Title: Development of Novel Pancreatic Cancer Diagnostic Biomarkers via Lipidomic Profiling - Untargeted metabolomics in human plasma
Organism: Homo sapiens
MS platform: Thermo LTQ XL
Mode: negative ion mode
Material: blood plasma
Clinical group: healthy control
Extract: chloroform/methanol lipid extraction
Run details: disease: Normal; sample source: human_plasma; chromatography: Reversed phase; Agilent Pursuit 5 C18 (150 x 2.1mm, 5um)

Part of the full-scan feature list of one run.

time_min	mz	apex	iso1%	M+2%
3.36	249.0	1.4e5	-	-
3.36	297.2	7.7e4	-	-
3.39	89.0	6.7e4	-	-
3.40	339.2	1.8e5	-	-
3.47	243.2	1.1e5	-	-
3.51	91.0	3.5e5	-	-
3.51	512.3	3.1e5	23	-
3.51	576.3	6.6e4	-	-
3.51	201.1	5.1e4	-	-
3.52	586.3	5.4e5	30	-
3.55	498.3	9.6e4	-	-
3.56	562.3	7.2e4	-	-
3.57	447.3	8.3e4	-	-
3.58	257.2	1.0e5	-	-
3.59	103.0	2.2e5	-	-
3.60	105.0	7.7e4	-	-
3.64	378.2	2.0e5	-	-
3.66	317.2	1.7e5	-	-
3.67	473.3	4.5e5	27	-
3.67	538.3	3.1e5	28	-
3.68	243.2	8.6e4	-	-
3.68	269.2	5.9e4	-	-
3.73	249.1	1.6e5	-	-
3.77	612.3	2.5e5	35	-
3.77	201.1	5.3e4	-	-
3.78	588.3	3.8e5	-	-
3.78	524.3	3.1e5	28	-
3.78	271.2	1.2e5	-	-
3.78	526.3	1.1e5	-	-
3.78	187.1	7.4e4	-	-
3.81	285.2	1.7e5	-	-
3.81	500.3	1.6e5	-	-
3.81	589.3	1.3e5	-	-
3.82	145.1	6.4e4	-	-
3.83	564.3	1.1e6	29	5
3.83	554.3	9.7e4	-	-
3.83	295.2	9.6e4	-	-
3.83	159.1	6.1e4	-	-
3.84	476.3	1.8e5	-	-
3.87	173.1	1.3e5	-	-
3.93	379.2	4.9e5	-	-
3.93	369.2	1.2e5	-	-
3.93	608.3	1.1e5	-	-
3.93	333.2	1.1e5	-	-
3.93	175.0	6.3e4	-	-
3.94	345.2	8.7e4	-	-
3.96	181.0	1.1e5	-	-
3.96	103.0	8.6e4	-	-
3.99	566.3	6.6e4	-	-
4.00	530.3	1.4e5	-	-
4.03	540.3	3.4e6	28	5
4.04	155.0	3.7e4	-	-
4.05	480.3	4.3e4	-	-
4.06	452.3	1.4e5	-	-
4.10	339.2	2.6e5	24	-
4.12	313.3	1.1e5	-	-
4.12	187.1	5.7e4	-	-
4.13	297.2	1.3e5	-	-
4.14	566.3	8.4e5	29	-
4.14	478.3	8.3e4	-	-
4.14	556.3	6.7e4	-	-
4.17	301.2	1.0e6	18	-
4.17	269.2	5.9e4	-	-
4.19	271.2	1.0e6	17	-
4.21	113.0	9.9e5	-	-
4.21	277.2	2.8e5	-	-
4.21	249.0	1.8e5	-	-
4.21	334.3	1.1e5	-	-
4.21	335.2	8.1e4	-	-
4.21	325.3	5.4e4	-	-
4.22	451.3	7.1e4	-	-
4.22	175.0	7.0e4	-	-
4.22	316.9	5.6e4	-	-
4.24	436.3	2.0e5	-	-
4.24	103.0	1.4e5	-	-
4.25	524.3	1.3e5	-	-
4.27	173.1	1.0e5	-	-
4.27	187.1	5.5e4	-	-
4.27	201.1	5.2e4	-	-
4.28	297.2	8.5e4	-	-
4.28	343.3	5.8e4	-	-
4.29	554.3	1.3e5	-	-
4.30	360.3	9.8e4	-	-
4.31	465.3	1.3e5	-	-
4.31	495.3	6.5e4	-	-
4.31	355.3	5.4e4	-	-
4.37	327.2	2.9e6	24	2
4.37	363.2	8.9e5	25	-
4.37	365.2	3.0e5	-	-
4.37	395.2	2.4e5	-	-
4.38	283.2	1.6e5	-	-
4.40	659.5	1.6e5	-	-
4.40	735.6	8.8e4	-	-
4.43	303.2	3.2e5	20	-
4.43	509.3	8.6e4	-	-
4.43	660.5	6.5e4	-	-
4.46	349.3	2.2e6	18	-
4.46	351.3	6.7e5	-	-
4.46	181.0	2.1e5	-	-
4.46	376.3	1.5e5	-	-
4.46	359.3	9.8e5	19	-
4.46	479.4	1.2e5	-	-
4.48	299.3	2.5e5	-	-
4.48	313.3	2.3e5	-	-
4.48	325.2	1.4e5	-	-
4.48	445.3	8.6e4	-	-
4.49	279.2	1.2e6	19	-
4.50	327.3	3.0e5	-	-
4.50	363.2	1.9e5	-	-
4.51	480.3	2.7e5	-	-
4.51	342.2	9.9e4	-	-
4.52	568.4	1.5e6	28	-
4.52	329.2	4.5e5	21	-
4.55	744.4	1.0e5	-	-
4.55	558.3	7.7e4	-	-
4.55	250.1	5.1e4	-	-
4.57	734.4	5.9e4	-	-
4.58	465.3	7.6e5	29	-
4.58	187.1	7.2e4	-	-
4.58	201.1	5.8e4	-	-
4.59	493.4	6.9e4	-	-
4.59	145.1	4.8e4	-	-
4.60	159.1	5.5e4	-	-
4.61	173.1	1.3e5	-	-
4.64	229.2	5.5e4	-	-
4.64	169.0	4.5e4	-	-
4.65	103.0	1.0e5	-	-
4.67	299.3	2.6e5	-	-
4.67	479.3	1.1e5	-	-
4.70	363.3	1.8e5	-	-
4.72	327.3	7.0e5	22	-
4.72	464.3	2.1e5	-	-
4.72	297.2	1.4e5	-	-
4.72	373.3	1.2e5	-	-
4.74	255.2	5.0e5	-	-
4.74	249.0	3.2e5	-	-
4.74	355.3	3.1e5	-	-
4.74	341.3	3.0e5	-	-
4.74	325.3	2.2e5	-	-
4.74	301.2	1.5e5	-	-
4.74	313.3	1.5e5	-	-
4.74	316.9	1.3e5	-	-
4.74	507.4	1.1e5	-	-
4.74	353.3	1.1e5	-	-
4.74	367.3	9.1e4	-	-
4.81	113.0	1.5e6	-	-
4.81	327.3	3.9e5	-	-
4.81	181.0	3.4e5	-	-
4.81	355.3	2.6e5	-	-
4.81	369.3	2.2e5	-	-
4.81	317.2	1.6e5	-	-
4.81	331.3	1.6e5	-	-
4.81	139.0	8.9e4	-	-
4.81	281.2	2.2e6	19	-
4.81	493.3	2.3e5	-	-
4.81	563.5	1.2e5	-	-
4.82	383.4	1.4e5	-	-
4.83	297.2	1.1e5	-	-
4.83	344.3	1.1e5	-	-
4.85	397.4	9.9e4	-	-
4.86	393.3	2.0e5	-	-
4.86	334.3	1.9e5	-	-
4.89	229.2	5.9e4	-	-
4.96	377.3	2.6e6	22	-
4.96	379.3	8.3e5	19	-
4.96	387.3	6.6e5	23	-
4.96	62.0	1.1e5	-	-
4.97	404.3	3.9e5	21	-
4.97	103.0	1.2e5	-	-
4.97	316.9	6.0e4	-	-
5.00	564.3	6.2e5	34	-
5.01	346.2	6.3e5	17	-
5.03	187.1	8.0e4	-	-
5.07	285.2	4.5e4	-	-
5.08	411.4	5.5e4	-	-
5.08	465.3	4.3e4	-	-
5.11	229.2	6.8e4	-	-
5.11	271.2	5.3e4	-	-
5.11	250.1	4.3e4	-	-
5.16	187.1	8.1e4	-	-
5.17	173.1	1.4e5	-	-
5.17	201.1	7.3e4	-	-
5.17	215.2	5.8e4	-	-
5.17	145.1	5.7e4	-	-
5.17	243.2	5.7e4	-	-
5.17	169.0	5.6e4	-	-
5.17	257.2	5.6e4	-	-
5.17	159.1	5.2e4	-	-
5.17	293.2	4.3e4	-	-
5.23	527.3	5.4e4	-	-
5.27	397.4	1.4e5	-	-
5.27	411.4	1.3e5	-	-
5.27	319.2	8.2e4	-	-
5.27	344.0	5.2e4	-	-
5.28	283.3	4.1e5	17	-
5.28	370.3	1.6e5	-	-
5.28	329.3	9.7e4	-	-
5.28	381.3	6.4e4	-	-
5.28	591.4	6.3e4	-	-
5.31	367.2	1.1e5	-	-
5.32	372.3	3.8e5	24	-
5.32	353.3	2.3e5	-	-
5.32	383.4	1.7e5	-	-
5.32	374.3	1.2e5	-	-
5.34	309.3	1.1e5	-	-
5.35	139.0	1.0e5	-	-
5.35	187.1	9.0e4	-	-
5.35	299.3	6.9e4	-	-
5.35	313.3	6.3e4	-	-
5.35	327.3	6.2e4	-	-
5.36	229.2	8.8e4	-	-
5.36	201.1	8.8e4	-	-
5.36	257.2	7.7e4	-	-
5.36	243.2	7.7e4	-	-
5.36	285.2	7.0e4	-	-
5.36	293.2	6.9e4	-	-
5.36	271.2	6.9e4	-	-
5.37	173.1	1.4e5	-	-
5.39	213.0	8.7e4	-	-
5.39	215.2	6.1e4	-	-
5.45	419.3	6.7e4	-	-
5.45	165.0	6.4e4	-	-
5.45	433.3	6.0e4	-	-
5.45	405.3	9.2e4	-	-
5.45	62.0	6.5e4	-	-
5.45	344.0	6.3e4	-	-
5.45	117.0	6.0e4	-	-
5.48	885.5	1.8e5	53	-
5.49	91.0	9.2e4	-	-
5.52	862.5	4.1e4	-	-
5.55	861.5	6.9e4	-	-
5.70	243.2	4.6e4	-	-
5.75	425.4	3.8e4	-	-
5.76	229.2	6.4e4	-	-
5.76	243.2	5.4e4	-	-
5.76	355.3	5.2e4	-	-
5.76	215.2	4.6e4	-	-
5.76	285.2	4.4e4	-	-
5.76	271.2	4.1e4	-	-
5.76	299.3	3.8e4	-	-
5.79	381.3	4.5e4	-	-
5.83	130.0	4.0e4	-	-
5.86	181.0	9.1e4	-	-
5.87	249.0	7.6e4	-	-
5.87	201.1	6.1e4	-	-
5.88	103.0	5.6e4	-	-
5.90	187.1	7.7e4	-	-
5.90	159.1	4.9e4	-	-
5.95	729.6	4.8e4	-	-
5.95	699.6	3.5e4	-	-
5.97	91.0	5.7e4	-	-
5.97	131.1	3.6e4	-	-
6.04	719.5	1.9e5	39	-
6.07	643.6	4.7e4	-	-
6.07	397.4	2.7e4	-	-
6.08	653.6	1.0e5	41	-
6.13	745.5	2.2e5	48	11
6.17	239.1	2.0e4	-	-
6.19	187.1	4.0e4	-	-
6.19	554.5	2.7e4	-	-
6.24	187.1	6.1e4	-	-
6.24	145.1	5.2e4	-	-
6.24	103.0	3.2e4	-	-
6.24	219.0	2.3e4	-	-
6.25	157.0	2.7e4	-	-
6.28	249.0	4.4e4	-	-
6.28	293.2	2.4e4	-	-
6.32	580.5	2.7e4	-	-
6.38	733.5	8.8e4	42	-
6.38	774.5	2.9e4	-	-
6.38	299.3	1.7e4	-	-
6.39	187.1	5.2e4	-	-
6.40	219.0	2.1e4	-	-
6.45	383.4	1.6e4	-	-
6.48	826.5	1.8e4	-	-
6.54	250.1	9.6e4	-	-
6.55	824.5	1.3e5	49	-
6.56	103.0	3.7e4	-	-
6.57	129.0	3.1e4	-	-
6.59	155.0	5.0e4	-	-
6.59	251.1	1.4e4	-	-
6.63	850.6	1.8e4	-	-
6.64	113.0	1.5e5	-	-
6.64	800.5	3.5e4	48	-
6.69	747.6	2.9e5	41	11
6.69	737.5	1.4e4	-	-
6.69	145.8	9.6e3	-	-
6.83	850.6	7.2e4	49	14
6.87	720.5	1.9e4	-	-
6.92	239.1	2.2e4	-	-
6.92	251.1	1.6e4	-	-
6.92	215.2	1.1e4	-	-
6.96	826.6	1.0e5	50	12
6.96	582.5	2.3e4	-	-
7.12	129.0	3.5e4	-	-
7.12	111.0	1.6e4	-	-
7.15	802.6	1.2e5	47	13
7.23	103.0	4.2e4	-	-
7.23	746.5	3.9e4	45	-
7.26	828.6	3.6e4	50	-
7.26	187.1	2.3e4	-	-
7.26	163.0	1.3e4	-	-
7.33	852.6	5.3e4	49	-
7.38	772.5	8.8e4	56	-
7.39	722.5	4.6e5	41	11
7.40	764.5	4.9e4	-	-
7.41	344.0	2.0e4	-	-
7.47	113.0	9.8e5	-	-
7.47	748.5	4.7e5	49	15
7.47	409.4	4.4e4	-	-
7.47	495.3	4.3e4	-	-
7.47	271.2	3.4e4	-	-
7.48	395.4	5.1e4	-	-
7.48	423.4	3.8e4	-	-
7.48	115.2	3.7e4	-	-
7.48	774.5	3.7e4	-	-
7.48	299.3	3.3e4	-	-
7.48	145.7	3.2e4	-	-
7.48	130.0	3.0e4	-	-
7.48	828.6	2.9e4	-	-
7.48	187.1	2.9e4	-	-
7.49	155.0	5.8e4	-	-
7.49	381.4	5.2e4	-	-
7.49	760.5	4.8e4	-	-
7.49	141.0	4.0e4	-	-
7.49	285.2	3.8e4	-	-
7.49	229.2	3.8e4	-	-
7.49	344.0	3.7e4	-	-
7.49	327.3	3.6e4	-	-
7.49	243.2	3.5e4	-	-
7.49	313.3	3.1e4	-	-
7.50	698.5	5.8e4	-	-
7.50	139.0	3.7e4	-	-
7.50	257.2	3.1e4	-	-
7.54	201.1	3.1e4	-	-
7.58	159.1	3.1e4	-	-
7.58	786.6	2.2e4	-	-
7.59	812.6	3.3e4	-	-
7.62	138.0	2.1e4	-	-
7.65	775.6	7.2e4	45	-
7.70	778.6	2.6e4	-	-
7.72	878.6	2.8e4	54	-
7.78	748.5	4.2e4	45	-
7.82	804.6	9.9e4	47	12
7.96	103.0	5.5e4	-	-
7.96	129.0	3.9e4	-	-
7.96	243.2	1.3e4	-	-
7.97	854.6	7.4e4	53	16
8.04	111.0	2.2e4	-	-
8.04	215.2	1.3e4	-	-
8.05	250.1	9.6e4	-	-
8.12	251.1	1.5e4	-	-
8.16	830.6	1.1e5	49	-
8.25	774.5	5.5e4	46	-
8.33	187.1	3.6e4	-	-
8.39	344.0	2.0e4	-	-
8.41	139.0	1.6e4	-	-
8.41	271.2	1.6e4	-	-
8.44	750.5	1.2e5	43	-
8.47	103.0	2.5e4	-	-
8.54	856.6	4.4e4	45	-
8.54	776.6	1.5e4	-	-
8.56	129.0	1.9e4	-	-
8.57	138.0	2.8e4	-	-
8.65	157.0	2.1e4	-	-
8.66	113.0	4.1e5	-	-
8.66	103.0	2.9e4	-	-
8.66	215.2	2.2e4	-	-
8.67	726.5	3.6e4	-	-
8.67	257.2	2.1e4	-	-
8.68	249.0	3.7e4	-	-
8.69	243.2	2.6e4	-	-
8.69	271.2	1.8e4	-	-
8.73	181.0	5.4e4	-	-
8.74	752.6	2.4e4	-	-
8.78	219.0	1.9e4	-	-
8.85	803.6	9.2e4	50	-
8.85	91.0	4.3e4	-	-
8.85	163.0	1.5e4	-	-
8.86	111.0	2.0e4	-	-
8.97	219.0	1.4e4	-	-
9.02	239.1	2.0e4	-	-
9.02	115.1	1.3e4	-	-
9.03	830.6	2.4e4	-	-
9.03	129.0	2.4e4	-	-
9.06	832.6	4.5e4	48	-
9.07	829.6	4.9e4	-	-
9.13	855.7	7.2e4	45	-
9.22	638.6	1.9e4	-	-
9.30	219.0	1.5e4	-	-
9.38	187.1	4.9e4	-	-
9.38	215.2	3.0e4	-	-
9.38	243.2	2.8e4	-	-
9.38	257.2	2.4e4	-	-
9.38	271.2	2.3e4	-	-
9.39	173.1	9.7e4	-	-
9.39	201.1	4.2e4	-	-
9.39	145.1	3.9e4	-	-
9.39	131.1	2.8e4	-	-
9.39	316.9	2.2e4	-	-
